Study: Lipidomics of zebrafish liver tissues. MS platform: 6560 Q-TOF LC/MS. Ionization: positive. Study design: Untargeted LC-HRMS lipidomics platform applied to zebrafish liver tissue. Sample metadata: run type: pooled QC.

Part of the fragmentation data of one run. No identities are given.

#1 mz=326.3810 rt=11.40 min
67.0562|5 253.1423|3 326.3808|100

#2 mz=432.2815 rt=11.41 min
73.0652|20 135.0457|19 135.0782|14 136.0827|18 173.0949|15 175.1115|100 176.1169|11 177.1105|4 221.1352|8 228.2685|6 281.1720|15 328.2037|11 414.3434|17

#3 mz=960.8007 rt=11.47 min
231.1623|31 298.1900|16 298.3470|100 711.3330|9 810.4153|23 960.7982|25

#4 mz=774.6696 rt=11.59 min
76.0759|100 110.0676|23 221.1523|13 251.1638|10 429.0902|12

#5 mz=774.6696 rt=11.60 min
74.0944|14 76.0755|100 133.0640|9 184.0689|12 199.1677|19 201.1092|4 213.2161|5 251.1662|4 298.3412|9 382.2656|9 524.2919|11 533.1971|9 535.3044|9 598.4911|5 774.6624|5

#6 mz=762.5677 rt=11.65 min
83.0830|14 100.1107|33 189.1125|10 367.8306|13 401.3375|16 513.2814|56 621.4823|15 762.5608|100

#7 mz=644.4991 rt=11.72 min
133.0846|29 159.0988|14 177.1106|8 343.1801|11 372.1573|4 415.2563|13 459.2793|27 493.2523|12 495.2139|14 523.9100|6 602.2210|5 626.5369|13 644.4910|100

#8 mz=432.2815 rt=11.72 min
73.0656|96 74.0666|4 85.0628|23 89.0583|32 117.0680|15 135.0792|24 147.1154|8 167.0860|7 175.1101|100 191.1104|11 204.1024|4 249.1292|5 251.1079|7 307.1722|23 340.1085|14 415.2487|8

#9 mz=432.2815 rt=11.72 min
73.0660|55 100.1108|9 105.0687|7 173.0976|4 175.1120|100 176.1143|16 192.1067|23 209.1193|18 315.1211|12 371.2209|5 416.1616|4 416.2261|10

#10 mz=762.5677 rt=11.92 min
100.1120|100 185.0767|13 221.0778|8 272.2262|4 299.2174|4 327.1977|5 374.2130|7 495.2646|7 513.2943|11 551.3672|7 607.3934|5 663.4530|6 762.5569|16

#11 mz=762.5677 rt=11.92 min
100.1117|46 101.1146|11 215.2567|15 269.2021|18 300.2249|12 397.2244|21 513.2867|41 549.3422|12 607.3938|8 663.4498|25 715.4102|10 746.4372|31 762.5600|100

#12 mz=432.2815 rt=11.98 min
73.0646|82 89.0609|54 133.0847|11 137.1284|8 175.1104|100 209.1151|12 239.1454|15 249.1492|8 281.1748|8 307.1704|8 324.1603|9 371.2201|4 415.2551|10 415.2915|5

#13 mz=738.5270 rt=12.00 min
76.0742|100 76.0990|5 135.0806|12 184.0670|11 227.0793|11 311.1933|21 457.2405|33 489.1986|38 491.3676|26 535.3098|14 613.4789|15 703.4022|25 738.5255|69

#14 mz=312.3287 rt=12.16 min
87.0384|100 108.0538|94 249.1830|65 253.1307|93 254.1891|58

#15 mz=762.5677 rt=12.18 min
100.1116|100 184.0746|17 185.0696|7 237.1595|7 344.1424|4 513.2785|12 550.2761|19 599.6140|9 607.3853|14 663.4598|13 664.4598|5 687.3144|10 762.5568|16

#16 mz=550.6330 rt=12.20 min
73.0631|10 85.1025|3 107.0490|17 108.0509|8 109.0531|8 147.0800|6 149.0593|17 150.0629|18 165.1013|4 191.1017|4 550.6303|100

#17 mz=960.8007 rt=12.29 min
298.3464|100 299.3508|34

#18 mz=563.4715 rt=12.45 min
89.0596|9 121.0999|10 183.0986|40 186.0052|19 237.1132|100 286.3123|31 293.1716|10 441.3454|19 467.2445|12 507.3923|28 518.4586|6 563.4655|32

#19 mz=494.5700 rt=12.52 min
109.0557|14 133.0638|5 237.1496|13 251.1632|11 283.1765|6 383.2224|4 423.3204|4 494.5639|100

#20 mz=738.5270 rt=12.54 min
76.0753|100 175.1105|18 229.0809|7 269.1210|5 375.9160|6 535.2942|10 536.3109|5

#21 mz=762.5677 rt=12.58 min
100.1116|57 159.0818|9 184.0740|18 372.1105|2 387.2548|6 421.2347|7 493.2554|6 513.2841|18 535.3023|10 555.9991|8 607.7531|6 663.4536|9 746.3773|7 762.5595|100

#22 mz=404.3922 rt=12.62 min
107.0714|100 312.3276|11

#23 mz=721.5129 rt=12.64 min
60.0574|31 209.1172|17 390.2409|16 397.2732|100 398.1525|6 398.2762|27 472.2240|16 476.3353|37

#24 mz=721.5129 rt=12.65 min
60.0629|22 117.0897|60 397.2692|53 471.2249|35 537.2827|17 703.3830|24 721.5076|100

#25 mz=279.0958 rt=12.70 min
145.0987|18 149.0210|8 173.0469|12 201.0461|100 279.0928|45

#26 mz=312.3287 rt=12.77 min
266.1191|20 297.0984|10 312.3246|100

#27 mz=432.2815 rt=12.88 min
73.0646|100 85.1010|11 89.0585|17 119.0850|5 147.1171|3 175.1114|62 231.0956|29 307.1700|13

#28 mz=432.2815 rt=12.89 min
73.0625|9 119.0500|8 133.0853|26 147.0795|3 173.0950|9 175.1119|100 209.1225|6 249.1440|11 281.1737|12 298.3477|4 299.2357|8

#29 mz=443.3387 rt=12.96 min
285.1780|13 443.3345|100

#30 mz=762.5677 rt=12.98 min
184.0731|8 200.2377|30 294.9585|6 513.2798|28 539.3002|21 736.2629|5 762.5677|100

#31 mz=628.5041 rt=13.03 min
177.1106|22 183.0967|78 215.0666|31 294.9510|23 383.3154|34 415.2489|19 416.2557|25 466.1847|19 523.4819|14 576.4030|37 628.4954|100

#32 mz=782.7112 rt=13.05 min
100.1117|100 184.0712|33 214.1299|8 663.4507|18

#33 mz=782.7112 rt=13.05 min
100.1122|100 121.0509|12 185.0732|19 186.0764|11 361.2157|8 601.3179|9 663.4497|7 681.1918|5 764.7358|4 782.7012|14

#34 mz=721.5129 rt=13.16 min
207.0989|7 233.1159|25 284.2627|9 347.2844|17 397.1540|5 397.2728|100 398.0347|11 398.2764|6 441.2065|10 463.3271|5 471.2352|30 577.1581|12 623.5092|7 721.5124|34

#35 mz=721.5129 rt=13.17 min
347.2959|11 396.2631|36 397.2718|15 447.2885|14 471.2346|8 721.5043|100

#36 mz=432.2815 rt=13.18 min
73.0643|63 85.1007|8 89.0584|33 100.1099|11 173.0997|3 175.1113|100 176.1138|21 177.1140|11

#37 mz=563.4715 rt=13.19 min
71.0485|5 120.9958|14 133.0847|10 137.0620|7 209.1168|29 237.1129|100 270.1727|3 286.3098|28 293.1735|24 293.2834|11 310.1747|7 314.3390|7 481.3098|6

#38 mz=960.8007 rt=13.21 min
298.3448|100 417.1358|5 536.0816|4 659.6133|9 751.1686|35 751.2889|3 828.4438|32 837.6679|4 900.4393|24

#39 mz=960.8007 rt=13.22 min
135.0768|7 227.0838|9 298.3462|100 960.7917|19

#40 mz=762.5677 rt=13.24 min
270.3155|17 494.9391|4 513.2819|33 557.3182|5 593.2816|25 663.4504|15 762.5634|100

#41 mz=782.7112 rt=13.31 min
98.9818|14 100.1117|100 184.0712|32 234.1573|10 360.3578|9 430.2569|12 551.3284|10

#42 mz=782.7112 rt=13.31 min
83.0838|9 100.1116|100 101.1168|24 482.3793|21 551.3192|5 641.5295|9 683.5941|14

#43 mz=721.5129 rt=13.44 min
60.0587|3 89.0597|29 184.0674|4 397.2759|100 398.2762|29

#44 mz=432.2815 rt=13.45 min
73.0643|100 89.0591|58 175.1133|9 294.9610|4 377.9543|9

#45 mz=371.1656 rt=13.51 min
267.0013|14 268.2703|9 268.9510|29 269.1156|5 325.2076|3 371.1619|100

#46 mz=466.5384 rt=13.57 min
72.0798|16 107.9660|8 135.0791|35 148.9519|16 160.0353|14 193.0226|34 209.1152|36 243.2873|26 391.0995|9 466.5324|100

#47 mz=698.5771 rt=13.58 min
85.1013|2 104.9969|9 199.9933|13 201.1094|7 225.0222|9 429.2996|15 542.0934|8 613.3365|4 663.3005|7 698.5737|100

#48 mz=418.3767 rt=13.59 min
89.0604|37 120.9849|10 135.0816|9 209.1199|8 269.0305|11 326.3050|6 358.8897|11 418.3764|100

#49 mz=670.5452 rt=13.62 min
188.9646|47 228.9819|10 260.0386|6 268.9676|9 284.9897|8 428.9345|11 475.1572|17 505.3799|11 525.8919|4 531.3234|13 550.2480|11 670.5428|100

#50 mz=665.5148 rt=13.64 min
228.9824|5 269.0005|20 282.9587|15 428.8140|10 502.0847|5 526.8911|24 527.9055|6 609.4107|2 624.5004|12 652.8600|11 665.5121|100

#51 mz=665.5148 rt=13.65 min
228.9824|4 268.9972|5 269.0349|5 306.9753|7 338.0169|4 358.9404|4 368.9498|12 394.9034|3 419.0006|6 524.0057|5 526.9274|10 539.9756|2 587.8810|3 621.8804|2 665.5136|100
